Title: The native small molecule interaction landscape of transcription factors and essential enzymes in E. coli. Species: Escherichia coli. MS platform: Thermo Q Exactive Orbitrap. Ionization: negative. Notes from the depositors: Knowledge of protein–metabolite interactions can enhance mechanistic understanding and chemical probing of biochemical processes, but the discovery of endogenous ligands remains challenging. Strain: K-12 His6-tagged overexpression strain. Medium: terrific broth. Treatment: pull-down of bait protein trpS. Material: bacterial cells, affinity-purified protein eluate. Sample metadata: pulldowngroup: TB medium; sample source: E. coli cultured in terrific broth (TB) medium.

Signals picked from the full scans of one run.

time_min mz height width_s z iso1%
7.93 211.060 3.9e4 16 - -
7.95 151.987 4.1e4 11 - -
7.95 119.034 3.9e4 8 - -
7.95 183.138 3.8e4 16 - -
7.97 345.246 7.6e4 44 - -
7.97 182.045 5.3e4 46 - -
7.97 551.176 4.8e4 31 - -
7.97 144.054 4.7e4 19 - -
7.97 363.202 4.3e4 25 - -
7.97 283.058 4.2e4 7 - -
7.97 169.122 3.7e4 8 - -
7.99 493.426 8.0e4 5 - -
7.99 196.061 4.2e4 99 - -
8.01 196.884 3.7e4 12 - -
8.03 158.045 4.5e4 12 - -
8.05 481.425 1.1e5 8 - -
8.05 244.997 7.1e4 31 - -
8.05 389.076 6.8e4 26 - -
8.05 295.118 4.6e4 7 - -
8.07 317.037 7.5e4 23 - -
8.07 232.924 5.9e4 12 - -
8.07 475.178 5.7e4 36 - -
8.07 264.160 5.0e4 5 - -
8.07 154.050 4.7e4 195 - -
8.09 405.250 1.2e5 34 - -
8.09 125.899 1.0e5 13 - -
8.09 200.056 7.2e4 162 - -
8.09 125.096 4.3e4 32 - -
8.09 383.244 4.1e4 13 - -
8.11 387.166 4.5e4 7 - -
8.13 551.467 6.7e4 12 - -
8.13 495.441 6.1e4 6 - -
8.13 311.974 5.1e4 20 - -
8.17 235.170 1.1e5 17 - -
8.17 220.146 7.0e4 41 - -
8.19 447.205 4.4e4 10 - -
8.21 470.279 6.2e4 17 - -
8.21 289.093 5.1e4 17 - -
8.21 265.032 5.1e4 6 - -
8.21 420.267 5.0e4 5 - -
8.21 293.124 4.5e4 5 - -
8.23 132.867 6.0e4 51 - -
8.23 210.076 5.9e4 66 - -
8.23 407.229 5.2e4 33 - -
8.23 231.123 4.8e4 23 - -
8.23 299.258 4.8e4 18 - -
8.23 399.239 4.4e4 11 - -
8.27 409.245 7.0e4 33 - -
8.27 275.204 6.6e4 31 - -
8.27 417.213 4.9e4 7 - -
8.31 327.108 6.7e4 23 - -
8.31 401.218 5.6e4 74 - -
8.31 179.070 5.5e4 422 - -
8.31 313.238 5.2e4 17 - -
8.31 257.066 5.1e4 20 - -
8.33 557.369 1.2e5 5 - -
8.33 389.181 7.2e4 47 - -
8.33 191.107 7.0e4 58 - -
8.33 339.145 6.8e4 39 - -
8.33 413.217 6.7e4 44 - -
8.35 523.472 1.2e5 7 - -
8.35 283.191 7.6e4 60 - -
8.35 369.191 7.4e4 17 - -
8.35 401.181 7.4e4 39 - -
8.35 172.097 7.3e4 72 - -
8.35 301.092 6.4e4 56 - -
8.35 181.086 5.9e4 73 - -
8.37 397.332 6.4e4 5 - -
8.39 189.076 6.2e4 63 - -
8.39 274.138 5.1e4 29 - -
8.41 336.327 8.8e4 7 - -
8.43 301.165 1.2e5 78 - -
8.43 173.117 4.7e4 26 - -
8.45 339.181 6.2e4 27 - -
8.47 1087.669 1.2e5 5 - -
8.47 343.303 1.1e5 37 - -
8.47 355.340 9.3e4 20 - -
8.47 237.113 7.5e4 39 - -
8.49 359.207 7.4e4 56 - -
8.49 123.080 6.0e4 16 - -
8.51 151.075 9.1e4 63 - -
8.51 325.129 8.5e4 21 - -
8.53 373.045 9.6e4 24 - -
8.53 173.956 8.7e4 12 - -
8.53 289.220 7.2e4 26 - -
8.55 359.298 9.2e4 36 - -
8.57 421.281 1.2e5 26 - -
8.57 271.154 8.0e4 39 - -
8.57 399.202 7.6e4 32 - -
8.57 349.186 7.2e4 29 - -
8.57 673.442 7.1e4 11 - -
8.59 401.254 1.1e5 24 - -
8.59 180.841 1.0e5 9 - -
8.59 195.102 8.8e4 56 - -
8.59 201.040 7.6e4 16 - -
8.59 795.568 7.1e4 6 - -
8.59 247.009 7.0e4 10 - -
8.60 401.291 1.2e5 35 - -
8.60 303.236 1.2e5 32 - -
8.60 216.087 1.0e5 21 - -
8.60 357.319 1.0e5 46 - -
8.60 178.843 1.0e5 9 - -
8.60 383.280 9.3e4 7 - -
8.60 333.155 9.0e4 64 - -
8.60 231.050 8.7e4 13 - -
8.60 479.267 8.4e4 15 - -
8.60 403.234 8.4e4 41 - -
8.60 339.145 8.3e4 14 - -
8.60 417.213 8.0e4 10 - -
8.60 565.520 7.5e4 5 - -
8.62 355.140 1.0e5 30 - -
8.62 718.572 9.0e4 9 - -
8.62 482.304 8.4e4 9 - -
8.62 413.218 8.0e4 12 - -
8.64 200.055 8.4e4 15 - -
8.68 247.118 9.5e4 8 - -
8.68 178.993 8.0e4 37 - -
8.72 313.078 8.5e4 6 - -
8.74 171.084 1.1e5 22 - -
8.74 170.995 9.4e4 37 - -
8.78 389.182 1.1e5 9 - -
8.78 477.289 1.1e5 27 - -
8.78 795.570 9.8e4 6 - -
8.78 429.212 8.1e4 8 - -
8.80 374.272 1.1e5 21 - -
8.80 301.093 1.1e5 7 - -
8.80 613.289 1.0e5 20 - -
8.80 168.019 1.0e5 44 - -
8.80 189.076 1.0e5 30 - -
8.80 339.290 1.0e5 30 - -
8.80 551.343 9.5e4 14 - -
8.80 420.303 9.5e4 19 - -
8.80 358.278 9.2e4 26 - -
8.82 402.006 9.2e4 16 - -
8.82 127.002 8.5e4 9 - -
8.84 556.303 1.1e5 29 - -
8.84 341.124 1.0e5 40 - -
8.84 369.192 9.1e4 23 - -
8.84 431.228 8.2e4 7 - -
8.88 433.299 1.1e5 24 - -
8.90 623.364 8.4e4 10 - -
8.91 429.212 8.5e4 7 - -
8.93 185.100 1.1e5 55 - -
8.95 302.985 1.3e5 37 - -
8.95 138.018 8.8e4 41 - -
8.97 392.291 1.2e5 59 - -
8.97 130.943 1.1e5 12 - -
8.97 387.166 1.1e5 32 - -
8.97 227.165 1.1e5 61 - -
9.01 123.007 8.6e4 13 - -
9.03 180.066 1.0e5 8 - -
9.03 257.066 9.8e4 19 - -
9.03 229.144 9.5e4 56 - -
9.07 479.286 1.2e5 17 - -
9.07 172.097 1.0e5 35 - -
9.07 373.150 9.4e4 14 - -
9.09 281.103 1.0e5 9 - -
9.13 616.319 1.2e5 35 - -
9.13 341.124 1.2e5 20 - -
9.13 611.309 1.1e5 10 - -
9.13 118.013 9.8e4 14 - -
9.15 152.985 1.2e5 69 - -
9.15 299.186 1.1e5 68 - -
9.15 529.267 1.1e5 13 - -
9.15 451.541 1.1e5 12 - -
9.15 369.155 1.1e5 22 - -
9.15 369.241 1.0e5 34 - -
9.17 198.113 1.2e5 54 - -
9.17 528.247 1.1e5 6 - -
9.17 192.066 9.4e4 7 - -
9.17 139.937 8.6e4 12 - -
9.19 425.231 1.2e5 29 - -
9.19 327.108 1.1e5 42 - -
9.19 199.133 1.1e5 485 - -
9.19 169.069 9.6e4 9 - -
9.20 257.066 1.2e5 15 - -
9.20 169.016 1.1e5 8 - -
9.20 415.233 9.6e4 8 - -
9.22 274.137 1.1e5 39 - -
9.22 372.294 1.0e5 8 - -
9.22 268.155 9.6e4 6 - -
9.22 179.045 8.9e4 19 - -
9.24 746.462 1.1e5 13 - -
9.26 220.082 1.0e5 8 - -
9.26 145.086 9.3e4 8 - -
9.34 451.040 1.3e5 13 - -
9.34 586.278 1.2e5 16 - -
9.34 125.899 1.1e5 10 - -
9.34 373.150 1.1e5 10 - -
9.34 246.106 1.1e5 64 - -
9.34 551.343 1.1e5 8 - -
9.34 139.006 9.5e4 12 - -
9.34 361.186 9.0e4 10 - -
9.38 212.092 9.2e4 13 - -
9.40 174.076 1.1e5 48 - -
9.40 283.082 1.1e5 53 - -
9.40 355.176 1.0e5 12 - -
9.40 226.108 1.0e5 13 - -
9.40 149.060 9.9e4 17 - -
9.40 271.155 8.9e4 17 - -
9.40 231.050 7.9e4 8 - -
9.42 417.213 9.7e4 9 - -
9.44 207.138 1.1e5 17 - -
9.44 172.097 1.0e5 9 - -
9.44 123.080 9.3e4 8 - -
9.44 136.941 7.9e4 8 - -
9.46 479.286 1.1e5 21 - -
9.46 158.892 9.3e4 9 - -
9.46 194.988 9.3e4 10 - -
9.46 511.276 8.6e4 7 - -
9.47 164.894 1.1e5 23 - -
9.47 287.077 8.6e4 7 - -
9.49 227.055 9.8e4 9 - -
9.49 347.262 8.7e4 8 - -
9.53 194.081 1.2e5 35 - -
9.53 117.018 9.5e4 14 - -
9.53 165.018 9.0e4 6 - -
9.55 198.113 1.1e5 28 - -
9.57 402.006 1.1e5 22 - -
9.57 535.349 1.1e5 15 - -
9.59 451.044 1.2e5 14 - -
9.59 355.140 1.2e5 10 - -
9.59 341.124 1.1e5 17 - -
9.59 179.070 1.1e5 36 - -
9.59 529.287 1.0e5 14 - -
9.59 220.082 1.0e5 16 - -
9.61 747.437 1.2e5 12 - -
9.61 445.241 1.1e5 10 - -
9.61 169.069 1.0e5 23 - -
9.61 297.170 1.0e5 9 - -
9.61 619.299 1.0e5 10 - -
9.61 227.055 9.2e4 9 - -
9.61 144.073 8.7e4 14 - -
9.63 283.137 1.2e5 10 - -
9.63 130.050 1.2e5 38 - -
9.63 339.290 1.2e5 32 - -
9.63 373.150 1.1e5 15 - -
9.63 294.182 1.1e5 6 - -
9.65 129.091 1.2e5 19 - -
9.65 274.137 1.1e5 15 - -
9.65 333.155 1.1e5 38 - -
9.65 581.318 1.0e5 31 - -
9.65 491.322 1.0e5 14 - -
9.65 231.050 1.0e5 7 - -
9.65 533.333 9.8e4 17 - -
9.65 145.086 9.4e4 10 - -
9.67 268.155 1.2e5 21 - -
9.67 299.026 1.1e5 24 - -
9.67 385.150 1.1e5 10 - -
9.71 199.133 1.0e5 14 - -
9.71 207.138 1.0e5 15 - -
9.71 154.013 9.8e4 8 - -
9.73 230.986 1.2e5 12 - -
9.73 281.103 1.0e5 9 - -
9.76 130.991 1.2e5 82 - -
9.76 271.155 1.0e5 9 - -
9.80 780.566 1.2e5 16 - -
9.80 465.270 1.1e5 25 - -
9.80 146.023 9.7e4 9 - -
9.84 611.309 1.0e5 25 - -
9.86 510.299 1.1e5 8 - -
9.86 294.182 1.0e5 10 - -
9.86 402.006 1.0e5 16 - -
9.86 118.991 8.7e4 8 - -
